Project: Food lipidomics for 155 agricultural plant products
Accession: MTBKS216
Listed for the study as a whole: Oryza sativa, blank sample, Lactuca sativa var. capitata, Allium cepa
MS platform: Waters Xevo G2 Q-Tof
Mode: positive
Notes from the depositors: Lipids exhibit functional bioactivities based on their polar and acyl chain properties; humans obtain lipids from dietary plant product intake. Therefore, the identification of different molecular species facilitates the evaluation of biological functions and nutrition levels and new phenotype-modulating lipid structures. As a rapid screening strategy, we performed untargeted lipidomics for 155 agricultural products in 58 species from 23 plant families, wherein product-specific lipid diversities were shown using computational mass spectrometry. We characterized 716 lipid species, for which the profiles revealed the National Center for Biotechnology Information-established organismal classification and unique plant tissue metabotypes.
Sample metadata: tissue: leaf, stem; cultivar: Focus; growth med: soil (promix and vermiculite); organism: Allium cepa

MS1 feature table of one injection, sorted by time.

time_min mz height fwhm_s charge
3.10 209.0797 3.0e3 7 -
3.10 413.2645 1.7e3 7 -
3.13 790.5214 2.3e3 9 1
3.13 798.5719 1.9e3 10 1
3.15 395.3663 1.9e4 4 -
3.15 592.4569 1.3e4 4 -
3.15 371.3156 3.6e3 6 1
3.17 808.5561 1.7e4 7 1
3.20 856.5240 1.4e5 5 1
3.20 860.5367 2.3e3 3 -
3.21 788.5424 5.4e3 6 1
3.21 796.5488 2.6e3 6 1
3.21 770.5357 2.0e3 4 -
3.22 784.5467 7.0e3 6 1
3.24 782.5000 4.5e3 4 1
3.25 312.3253 3.7e4 4 1
3.25 383.3689 3.6e3 4 1
3.25 586.4321 3.0e3 5 -
3.25 580.4540 2.0e3 5 -
3.27 584.4224 5.9e3 11 -
3.29 738.5063 4.3e3 3 1
3.29 832.5235 2.2e3 5 1
3.30 784.5156 2.3e3 4 -
3.30 772.5451 1.6e3 8 -
3.33 338.3408 4.8e4 4 1
3.33 675.6745 3.6e3 3 -
3.33 425.7981 2.2e3 6 -
3.34 404.7745 1.6e3 9 -
3.35 808.5469 3.4e3 5 1
3.35 818.5524 2.4e3 7 1
3.35 810.5680 2.1e3 8 1
3.35 986.5917 2.1e3 5 1
3.35 798.5648 1.8e3 17 1
3.35 850.5906 1.8e3 8 -
3.35 334.2657 1.7e3 4 -
3.36 858.5383 5.5e4 5 1
3.36 941.5991 5.2e3 6 -
3.36 952.5996 2.4e3 3 -
3.40 397.3818 3.1e4 5 1
3.40 594.4711 2.1e4 4 1
3.40 785.5426 1.5e3 9 -
3.42 338.2816 6.3e3 7 -
3.44 551.4219 3.5e5 7 1
3.44 569.4311 4.6e4 9 1
3.44 533.4107 6.7e3 5 1
3.44 459.3612 6.1e3 3 -
3.44 345.2564 5.6e3 7 -
3.44 483.4757 5.6e3 5 -
3.44 419.3137 4.4e3 12 -
3.44 307.2408 2.1e3 5 -
3.44 135.1171 1.6e3 7 -
3.44 448.4603 1.5e3 5 -
3.45 568.4249 5.3e4 7 -
3.45 567.4176 1.3e4 7 -
3.45 585.4286 1.1e4 7 1
3.45 953.5616 5.3e3 5 -
3.45 386.2803 3.7e3 3 -
3.45 175.1488 3.3e3 7 -
3.45 627.4720 3.2e3 16 1
3.45 193.1594 2.4e3 5 -
3.45 549.4077 2.3e3 7 1
3.48 834.5354 1.1e5 6 1
3.48 740.5210 1.9e4 9 1
3.48 784.5468 6.8e3 7 1
3.48 724.4940 5.3e3 7 -
3.48 322.2642 3.5e3 15 -
3.48 337.2724 2.7e3 7 -
3.48 722.5130 1.7e3 7 -
3.51 954.6114 1.2e6 6 1
3.51 613.4797 4.9e4 6 1
3.51 757.5212 2.8e3 6 -
3.51 335.2538 2.2e3 14 -
3.55 760.5090 2.0e5 9 -
3.55 571.4691 1.4e5 10 -
3.55 860.5531 1.7e4 7 -
3.55 850.5426 6.5e3 15 -
3.55 833.5120 6.3e3 9 -
3.55 802.5392 4.7e3 9 -
3.55 851.5601 1.9e3 10 -
3.58 931.6148 1.4e4 7 -
3.58 1521.0187 3.6e3 11 -
3.62 778.5359 1.5e5 9 1
3.62 762.5257 1.3e5 7 1
3.62 573.4854 1.0e5 11 1
3.62 745.4977 7.3e4 11 1
3.62 1490.9938 1.4e4 9 -
3.62 1523.0259 7.1e3 11 -
3.62 804.5557 1.9e3 9 -
3.62 853.3983 1.6e3 9 -
3.66 726.5061 2.7e4 9 1
3.66 568.4257 2.7e4 11 1
3.66 838.5522 6.2e3 6 -
3.66 790.5440 5.2e3 7 1
3.69 957.6320 9.2e4 11 1
3.69 551.4228 6.8e4 8 1
3.69 852.5593 6.2e4 6 -
3.69 836.5456 4.2e4 8 -
3.69 700.4911 2.4e4 6 1
3.69 766.5390 8.4e3 9 -
3.69 597.4853 5.2e3 11 -
3.69 741.5185 4.0e3 8 -
3.73 835.5345 2.8e4 15 -
3.73 337.2675 2.6e3 20 -
3.73 1475.0293 2.4e3 15 -
3.73 430.3776 1.8e3 13 -
3.76 792.5598 2.8e6 8 1
3.76 613.4807 3.7e5 13 1
3.76 1567.0859 2.0e5 11 -
3.76 1569.0935 1.0e5 11 -
3.76 775.5333 3.4e4 8 1
3.76 335.2574 3.4e4 11 -
3.76 833.5863 1.7e4 11 1
3.76 758.5244 7.3e3 11 -
3.76 780.4315 2.1e3 13 -
3.80 780.5514 3.9e5 11 1
3.80 764.5421 7.4e4 7 1
3.80 575.5018 7.2e4 13 1
3.80 747.5152 4.6e4 9 1
3.80 1540.0722 2.1e4 11 -
3.80 1528.0721 8.4e3 7 -
3.80 1555.0811 6.1e3 6 -
3.80 1495.0337 4.3e3 7 -
3.80 862.5673 4.0e3 15 1
3.80 1477.0389 3.3e3 9 -
3.80 1487.0114 1.7e3 15 -
3.84 932.6281 6.4e5 7 1
3.84 728.5209 3.5e4 7 1
3.84 591.4966 3.5e4 7 -
3.84 1491.0434 1.6e4 9 1
3.84 730.5345 1.4e4 11 1
3.84 711.4930 8.2e3 13 1
3.84 599.5022 7.8e3 11 1
3.84 742.5353 5.7e3 13 -
3.84 1466.0270 5.2e3 7 1
3.84 703.5089 4.0e3 22 -
3.84 688.4913 3.0e3 9 -
3.84 1502.0462 2.0e3 15 -
3.88 549.4857 2.7e4 9 -
3.88 768.5567 2.5e4 9 -
3.88 721.4983 1.2e4 11 -
3.88 754.5380 1.1e4 17 1
3.88 429.3702 3.6e3 11 -
3.88 806.5635 2.7e3 9 -
3.91 960.6511 1.7e4 7 -
3.91 892.5612 8.2e3 6 -
3.91 1442.0228 2.2e3 11 -
3.91 808.5569 1.7e3 15 -
3.95 756.5507 5.0e5 8 1
3.95 1539.1140 2.6e4 11 -
3.95 551.5019 2.6e4 6 1
3.95 1505.0734 7.8e3 10 -
3.95 1530.0849 2.0e3 11 -
3.98 782.5663 1.7e6 11 1
3.98 795.5792 1.7e5 10 1
3.98 714.5041 9.2e4 8 1
3.98 615.4962 5.2e4 8 -
3.98 1564.1274 4.5e4 8 1
3.98 744.5511 1.7e4 11 1
3.98 1496.0682 1.6e4 8 -
3.98 1517.0627 6.9e3 15 -
3.98 777.5481 5.3e3 11 1
3.98 782.8709 5.0e3 6 -
3.98 1533.0984 4.2e3 15 -
3.98 1493.0569 3.2e3 10 -
3.98 1463.0321 2.3e3 6 -
4.02 740.5204 3.2e5 13 1
4.02 704.5201 5.4e4 9 1
4.02 577.5165 3.5e4 15 1
4.02 1469.0551 3.1e4 9 1
4.02 1480.0379 2.0e4 11 1
4.02 749.5320 1.9e4 17 -
4.02 687.4937 1.2e4 9 1
4.02 743.5353 7.2e3 17 -
4.02 1489.0475 5.1e3 10 -
4.02 1444.0437 4.3e3 6 1
4.02 1483.0570 3.2e3 8 -
4.02 880.5797 1.8e3 13 -
4.05 934.6431 1.6e5 9 1
4.05 732.5521 1.5e4 13 -
4.05 593.5125 6.8e3 7 -
4.05 601.5153 2.2e3 13 1
4.05 603.5315 1.7e3 11 -
4.09 808.5799 2.3e4 13 1
4.09 1495.0619 2.1e3 11 -
4.13 771.5779 5.1e4 6 1
4.13 1540.1238 1.2e4 9 1
4.13 1512.0990 5.5e3 22 -
4.13 1514.1087 3.5e3 11 1
4.13 754.5493 1.6e3 9 -
4.16 758.5655 1.8e6 8 1
4.16 1516.1222 8.5e4 8 1
4.16 1474.0794 6.9e4 8 1
4.16 591.4974 1.8e4 6 1
4.16 1477.0871 9.8e3 6 1
4.16 816.6196 4.1e3 15 -
4.16 1539.1384 2.1e3 8 -
4.20 716.5193 5.9e5 8 1
4.20 796.5893 1.7e5 8 1
4.20 960.6585 7.0e4 8 1
4.20 617.5118 2.4e4 6 1
